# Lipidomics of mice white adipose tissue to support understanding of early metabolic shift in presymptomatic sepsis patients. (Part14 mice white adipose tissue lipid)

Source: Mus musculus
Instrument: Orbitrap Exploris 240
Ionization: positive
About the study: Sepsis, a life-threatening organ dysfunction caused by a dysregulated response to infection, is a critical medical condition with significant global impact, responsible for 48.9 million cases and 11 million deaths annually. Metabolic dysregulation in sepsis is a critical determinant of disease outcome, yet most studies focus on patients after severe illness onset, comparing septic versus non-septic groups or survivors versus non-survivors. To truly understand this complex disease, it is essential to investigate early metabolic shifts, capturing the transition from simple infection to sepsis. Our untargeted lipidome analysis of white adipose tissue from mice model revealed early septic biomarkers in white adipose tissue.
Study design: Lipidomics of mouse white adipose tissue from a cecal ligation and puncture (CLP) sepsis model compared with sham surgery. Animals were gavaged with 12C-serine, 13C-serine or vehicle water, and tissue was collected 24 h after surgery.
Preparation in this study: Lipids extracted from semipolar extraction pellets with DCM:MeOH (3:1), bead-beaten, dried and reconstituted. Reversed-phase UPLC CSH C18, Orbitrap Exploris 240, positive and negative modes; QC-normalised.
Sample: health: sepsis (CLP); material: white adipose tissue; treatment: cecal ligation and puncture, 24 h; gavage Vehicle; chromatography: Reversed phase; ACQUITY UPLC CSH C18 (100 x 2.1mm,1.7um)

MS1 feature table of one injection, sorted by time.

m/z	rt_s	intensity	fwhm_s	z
635.501	858	5.9e6	4	1
1267.261	858	2.1e6	8	1
656.621	858	1.5e6	3	1
313.274	858	1.3e6	4	1
597.545	858	1.3e6	3	1
1270.255	858	1.2e6	7	1
1232.040	858	6.5e5	3	-
620.560	858	6.1e5	3	-
1242.081	858	7.7e6	3	1
647.459	858	4.3e6	4	1
828.693	858	1.0e6	5	1
744.615	858	9.0e5	4	-
750.408	858	5.4e5	5	-
670.629	858	5.4e5	5	-
1327.321	858	4.3e5	7	-
1056.276	859	2.8e6	5	1
669.585	859	1.2e6	9	1
894.695	859	1.0e6	4	1
1112.339	859	7.5e5	3	1
1121.240	859	7.1e5	7	1
950.802	859	5.4e5	7	1
570.458	859	4.3e5	23	-
661.517	860	8.0e6	5	1
1268.097	860	7.2e6	3	1
1156.387	860	2.9e6	4	1
1142.384	860	2.5e6	4	1
341.305	860	2.0e6	5	1
1155.381	860	1.8e6	4	-
367.321	860	1.0e6	5	1
756.612	860	9.4e5	4	1
1135.287	860	7.5e5	4	1
664.588	860	7.1e5	4	1
1284.069	860	5.7e5	4	1
642.567	860	4.9e5	9	1
1115.515	860	4.6e5	3	-
605.550	860	8.5e6	5	1
682.635	860	3.8e6	5	1
339.289	860	3.0e6	4	1
623.561	860	2.7e6	5	1
649.577	860	1.8e6	3	-
